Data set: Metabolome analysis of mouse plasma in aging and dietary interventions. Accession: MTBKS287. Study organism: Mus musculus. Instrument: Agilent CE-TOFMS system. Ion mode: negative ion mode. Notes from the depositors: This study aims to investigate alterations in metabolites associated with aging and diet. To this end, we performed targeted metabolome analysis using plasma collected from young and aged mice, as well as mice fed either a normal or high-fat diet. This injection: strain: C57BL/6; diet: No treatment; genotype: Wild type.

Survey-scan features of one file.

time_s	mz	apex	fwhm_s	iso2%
1490	118.926	1.7e3	13	-
1490	124.035	1.6e3	15	-
1490	62.158	1.3e3	7	-
1491	58.967	4.3e3	9	-
1491	106.025	1.6e3	11	-
1492	120.281	5.2e3	7	-
1492	123.990	1.5e3	21	-
1492	682.022	1.6e3	21	-
1493	120.791	2.7e3	3	-
1494	58.820	4.2e3	4	-
1494	58.606	3.6e3	7	-
1494	118.375	1.8e3	6	-
1494	118.533	1.8e3	7	-
1494	180.080	1.9e3	55	-
1494	118.691	1.7e3	8	-
1495	60.727	3.2e3	7	-
1495	61.354	2.0e3	9	-
1496	58.793	4.2e3	5	-
1496	60.890	2.6e3	5	-
1496	121.412	1.8e3	5	-
1498	59.913	8.1e3	8	-
1498	92.196	4.8e3	7	-
1498	92.229	4.1e3	6	-
1498	60.591	3.6e3	11	-
1498	92.341	3.1e3	6	-
1498	150.043	1.4e3	7	-
1498	121.861	1.4e3	6	-
1498	144.991	2.1e3	5	-
1498	61.824	1.4e3	9	-
1499	92.291	3.4e3	9	-
1499	92.313	3.3e3	7	-
1499	92.503	2.1e3	7	-
1499	118.185	1.9e3	5	-
1499	118.958	1.7e3	6	-
1500	106.021	1.8e3	8	-
1500	61.838	1.4e3	8	-
1501	121.303	2.0e3	8	-
1501	60.184	6.7e3	10	-
1501	60.908	2.7e3	5	-
1503	58.865	4.2e3	7	-
1503	60.609	3.4e3	5	-
1503	61.856	1.4e3	7	-
1503	62.032	2.2e3	10	-
1504	94.994	1.5e3	5	-
1505	94.018	4.1e3	9	-
1505	118.615	1.7e3	8	-
1505	194.984	2.8e3	55	-
1506	58.625	3.8e3	10	-
1506	123.991	1.4e3	9	-
1507	144.990	2.3e3	8	-
1507	118.135	2.0e3	8	-
1507	61.504	1.8e3	6	-
1507	59.959	7.0e3	7	-
1507	58.892	4.1e3	15	-
1507	61.381	1.9e3	3	-
1509	120.919	2.4e3	7	-
1509	118.679	1.6e3	7	-
1511	94.018	4.2e3	7	-
1511	92.224	4.0e3	5	-
1511	120.792	2.6e3	5	-
1513	120.318	5.2e3	7	-
1513	60.609	3.5e3	5	-
1513	61.893	1.4e3	7	-
1513	60.826	2.8e3	9	-
1513	89.024	1.4e3	17	-
1514	119.904	7.2e3	5	-
1514	60.654	3.3e3	11	-
1514	120.862	2.7e3	7	-
1514	144.995	2.0e3	3	-
1514	61.874	1.5e3	4	-
1515	121.368	2.0e3	7	-
1516	60.935	2.5e3	5	-
1516	72.997	1.4e3	12	-
1517	92.263	3.9e3	7	-
1517	94.991	1.8e3	28	-
1518	61.089	3.1e3	11	-
1519	118.160	2.0e3	5	-
1519	118.312	1.9e3	7	-
1519	144.990	2.2e3	3	-
1519	118.034	1.8e3	7	-
1519	61.573	1.6e3	5	-
1519	92.694	1.4e3	7	-
1520	124.035	1.7e3	5	-
1520	118.926	1.7e3	7	-
1520	61.915	1.4e3	6	-
1521	118.249	1.9e3	7	-
1521	118.204	1.9e3	5	-
1521	117.933	1.5e3	6	-
1521	121.810	1.5e3	11	-
1522	60.591	3.6e3	9	-
1523	58.971	4.5e3	8	-
1523	58.678	3.9e3	4	-
1523	61.902	1.4e3	11	-
1525	681.036	2.4e3	143	-
1525	61.335	1.9e3	5	-
1525	60.202	6.7e3	7	-
1525	150.043	1.4e3	26	-
1525	121.856	1.4e3	6	-
1526	120.753	2.9e3	5	-
1526	118.097	1.9e3	6	-
1527	61.701	1.6e3	11	-
1528	58.971	4.3e3	6	-
1528	118.229	2.0e3	7	-
1529	121.142	2.7e3	8	-
1529	77.022	2.0e3	26	-
1529	61.231	2.2e3	6	-
1529	118.692	1.7e3	8	-
1529	61.938	1.3e3	6	-
1530	118.034	1.7e3	7	-
1530	92.559	1.7e3	4	-
1531	58.446	1.5e3	8	-
1532	120.613	3.2e3	5	-
1532	61.090	2.9e3	9	-
1533	120.383	4.3e3	5	-
1533	58.976	4.0e3	7	-
1533	294.975	2.0e3	5	-
1533	144.995	2.0e3	6	-
1534	118.148	1.9e3	9	-
1535	118.590	1.7e3	7	-
1535	61.627	1.6e3	4	-
1535	94.995	1.6e3	5	-
1536	60.845	2.7e3	6	-
1536	60.872	2.6e3	7	-
1537	119.930	6.8e3	7	-
1537	58.669	4.0e3	7	-
1537	92.380	2.7e3	9	-
1537	123.992	1.9e3	23	-
1537	121.496	1.7e3	5	-
1537	118.970	1.6e3	8	-
1537	92.666	1.4e3	7	-
1537	118.933	1.6e3	7	-
1538	60.166	6.8e3	9	-
1538	144.991	2.3e3	17	-
1538	150.048	1.4e3	5	-
1539	120.562	3.4e3	5	-
1539	61.153	2.6e3	7	-
1540	120.173	7.1e3	10	-
1540	60.351	5.0e3	5	-
1540	60.681	3.4e3	4	-
1540	61.404	1.9e3	5	-
1540	61.833	1.4e3	7	-
1541	121.470	1.8e3	9	-
1541	106.021	1.7e3	23	-
1541	119.962	6.4e3	3	-
1542	60.586	3.6e3	5	-
1543	120.472	3.8e3	7	-
1543	60.890	2.7e3	6	-
1544	92.224	4.2e3	6	-
1546	120.677	3.0e3	6	-
1546	118.210	2.0e3	6	-
1546	117.965	1.5e3	6	-
1547	118.274	2.0e3	7	-
1547	94.991	1.7e3	21	-
1547	121.329	1.9e3	10	-
1547	118.553	1.8e3	7	-
1549	92.263	3.9e3	5	-
1549	60.663	3.1e3	4	-
1549	118.141	1.9e3	9	-
1549	77.024	1.5e3	12	-
1549	92.190	4.7e3	8	-
1549	92.526	1.9e3	7	-
1549	65.997	1.4e3	24	-
1550	121.662	1.5e3	8	-
1551	60.166	6.8e3	19	-
1551	58.945	4.8e3	5	-
1551	92.346	3.0e3	5	-
1551	61.089	2.9e3	4	-
1551	60.613	3.4e3	7	-
1551	61.518	1.8e3	6	-
1551	106.025	1.8e3	14	-
1552	58.834	3.9e3	7	-
1553	118.311	1.9e3	5	-
1553	682.027	1.5e3	26	-
1553	121.701	1.4e3	3	-
1553	77.996	4.2e3	54	-
1553	61.263	2.0e3	5	-
1553	118.135	1.8e3	6	-
1553	118.622	1.8e3	5	-
1555	60.754	2.9e3	5	-
1555	61.281	2.2e3	5	-
1555	60.274	5.5e3	7	-
1555	60.301	5.2e3	19	-
1556	120.357	4.7e3	6	-
1556	58.883	4.2e3	7	-
1556	60.555	3.6e3	3	-
1556	61.545	1.6e3	9	-
1556	72.995	1.4e3	52	-
1557	121.175	2.3e3	9	-
1557	120.677	2.9e3	7	-
1557	194.989	2.6e3	8	-
1558	92.218	4.3e3	7	-
1558	58.651	3.9e3	7	-
1558	61.413	1.9e3	5	-
1558	124.040	1.6e3	6	-
1558	61.746	1.5e3	9	-
1559	58.669	3.9e3	4	-
1559	121.470	1.8e3	5	-
1559	60.184	6.5e3	7	-
1559	121.239	2.2e3	6	-
1559	118.882	1.6e3	14	-
1560	61.678	1.6e3	5	-
1561	59.959	7.2e3	5	-
1561	120.779	2.8e3	9	-
1561	194.984	2.7e3	7	-
1561	122.046	2.6e3	11	-
1561	62.028	2.3e3	8	-
1561	344.977	1.5e3	35	-
1562	58.941	4.5e3	4	-
1562	118.078	1.8e3	9	-
1562	65.997	1.5e3	11	-
1563	61.190	2.3e3	6	-
1564	92.162	5.9e3	4	-
1565	58.883	4.2e3	3	-
1565	121.419	1.8e3	5	-
1565	96.973	1.7e3	208	-
1566	60.400	4.6e3	6	-
1566	92.370	3.1e3	7	-
1567	120.446	4.2e3	5	-
1567	61.112	3.0e3	6	-
1567	144.991	2.4e3	13	-
1567	61.582	1.6e3	7	-
1567	121.843	1.4e3	5	-
1567	60.772	3.1e3	5	-
1567	61.801	1.4e3	10	-
1568	120.932	2.3e3	5	-
1568	294.982	1.9e3	121	-
1568	106.024	1.7e3	6	-
1569	94.991	1.7e3	11	-
1569	120.173	7.1e3	14	-
1569	118.628	1.7e3	5	-
1569	121.804	1.4e3	9	-
1570	92.246	4.3e3	9	-
1570	60.908	2.5e3	7	-
1570	124.035	1.6e3	12	-
1571	92.218	4.3e3	7	-
1571	61.673	1.5e3	5	-
1573	144.995	2.1e3	10	-
1573	118.831	1.5e3	5	-
1573	121.688	1.5e3	3	-
1573	92.481	2.1e3	3	-
1573	65.996	1.5e3	6	-
1574	59.954	7.4e3	4	-
1574	58.883	4.0e3	5	-
1574	120.478	3.9e3	6	-
1574	150.048	1.4e3	5	-
1577	92.190	4.7e3	9	-
1577	60.518	3.8e3	9	-
1577	61.372	1.9e3	5	-
1577	121.432	1.8e3	4	-
1577	61.600	1.5e3	4	-
1578	92.291	3.5e3	9	-
1578	92.481	2.2e3	5	-
1579	121.502	1.8e3	7	-
1579	118.869	1.6e3	6	-
1580	121.560	1.7e3	5	-
1581	194.988	2.5e3	19	-
1581	60.699	3.2e3	7	-
1582	120.485	3.7e3	5	-
1582	61.154	2.4e3	5	-
1582	121.227	2.1e3	14	-
1582	144.991	2.1e3	5	-
1583	91.036	2.1e3	7	-
1583	77.022	1.7e3	11	-
1583	65.995	1.4e3	3	-
1584	121.374	1.9e3	4	-
1585	119.962	6.2e3	7	-
1585	92.313	3.5e3	8	-
1585	122.046	2.8e3	5	-
1585	121.303	1.9e3	6	-
1585	120.958	2.5e3	6	-
1585	65.999	1.4e3	7	-
1586	123.993	1.9e3	9	-
1587	59.949	7.5e3	5	-
1587	61.627	1.5e3	5	-
1588	58.918	4.0e3	5	-
1589	60.202	6.1e3	8	-
1589	117.947	1.5e3	5	-
1589	60.949	2.4e3	7	-
1589	61.226	2.2e3	5	-
1590	58.713	4.0e3	7	-
1590	682.023	1.7e3	65	-
1590	121.522	1.7e3	7	-
1590	118.641	1.7e3	5	-
1590	121.553	1.6e3	4	-
1591	92.431	2.4e3	5	-
1591	118.280	2.0e3	7	-
1591	92.368	3.1e3	5	-
1592	60.166	7.1e3	22	-
1592	120.817	2.7e3	7	-
1592	120.881	2.5e3	8	-
1593	92.291	3.6e3	11	-
1594	58.740	4.2e3	3	-
1594	121.240	2.1e3	6	-
1594	61.331	2.1e3	12	-
1595	106.025	1.6e3	5	-
1595	60.148	7.5e3	7	-
1595	60.709	3.1e3	5	-
1595	61.646	1.6e3	5	-
1596	61.418	1.9e3	5	-
1596	118.964	1.6e3	6	-
1596	124.035	1.5e3	5	-
1597	60.781	2.9e3	5	-
1597	94.991	1.7e3	31	-
1597	60.274	5.5e3	6	-
1598	65.997	1.4e3	8	-
1598	141.018	1.3e3	6	-
1599	59.945	7.5e3	3	-
1599	60.184	6.6e3	6	-
1599	134.044	2.8e3	35	-
1599	60.464	4.1e3	9	-
1599	60.541	3.8e3	6	-
1599	120.676	3.3e3	5	-
1600	58.642	4.0e3	9	-
1601	144.991	2.4e3	21	-
1601	61.792	1.5e3	3	-
1602	60.129	8.2e3	5	-
1602	60.238	5.9e3	3	-
1602	121.310	2.1e3	4	-
1602	58.447	1.3e3	8	-
1604	134.047	2.5e3	5	-
1605	62.028	2.5e3	7	-
1605	94.018	4.1e3	11	-
1606	120.173	6.9e3	6	-
1607	60.328	5.1e3	7	-
1607	58.909	3.9e3	6	-
1607	118.084	1.8e3	6	-
1607	118.654	1.8e3	5	-
1607	92.336	3.0e3	7	-
1609	60.184	6.5e3	7	-
1609	119.988	6.1e3	5	-
1609	58.972	4.3e3	9	-
1609	58.669	4.0e3	8	-
1609	194.989	2.5e3	14	-
1609	61.819	1.4e3	5	-
1610	60.166	7.1e3	10	-
1611	60.672	3.1e3	5	-
1611	122.037	2.8e3	3	-
1612	194.984	2.5e3	8	-
1613	120.907	2.3e3	4	-
1613	118.173	1.9e3	8	-
1613	61.915	1.3e3	8	-
1614	59.877	8.0e3	5	-
1614	60.541	3.7e3	5	-
1614	121.239	2.1e3	5	-
1615	120.574	3.4e3	3	-
1615	144.995	2.1e3	13	-
1615	120.344	4.7e3	5	-
1615	118.552	1.7e3	5	-
1615	123.994	1.7e3	10	-
1617	65.999	1.4e3	21	-
1617	119.988	6.1e3	5	-
1617	58.731	4.1e3	6	-
1617	121.458	1.7e3	6	-
1618	120.760	2.8e3	13	-
1618	94.992	1.6e3	8	-
1619	60.184	6.9e3	12	-
1619	58.941	4.7e3	8	-
1619	121.201	2.2e3	6	-
1619	118.793	1.5e3	6	-
1619	94.992	1.6e3	8	-
1621	61.090	2.9e3	4	-
1621	194.988	2.7e3	49	-
1622	118.223	1.9e3	5	-
1623	92.190	4.7e3	13	-
1623	124.035	1.8e3	17	-
1623	60.618	3.5e3	7	-
1624	92.581	1.6e3	5	-
1625	58.971	4.4e3	5	-
1625	294.982	1.8e3	31	-
1625	61.755	1.5e3	6	-
1625	60.220	5.9e3	3	-
1625	144.991	2.3e3	19	-
1625	118.882	1.5e3	8	-
1626	682.030	1.4e3	5	-
1627	60.604	3.4e3	6	-
1627	61.627	1.5e3	4	-
1627	60.148	7.4e3	6	-
1627	120.172	7.3e3	10	-
1628	144.995	2.1e3	13	-
1628	118.003	1.7e3	7	-
1628	121.663	1.5e3	8	-
1629	61.664	1.6e3	5	-
1629	106.025	1.6e3	6	-
1629	118.856	1.6e3	11	-
1629	89.024	1.4e3	5	-
1630	61.308	2.0e3	6	-
1630	118.324	1.9e3	3	-
1630	61.545	1.6e3	7	-
1631	59.922	7.6e3	4	-
1631	120.677	3.2e3	5	-
1631	121.522	1.7e3	5	-
1631	61.911	1.5e3	6	-
1631	77.023	1.5e3	20	-
1631	61.847	1.4e3	5	-
1632	134.043	2.8e3	49	-
1633	60.143	7.1e3	3	-
1634	60.799	2.7e3	8	-
1634	61.518	1.7e3	5	-
1635	60.609	3.4e3	6	-
1635	92.358	2.8e3	7	-
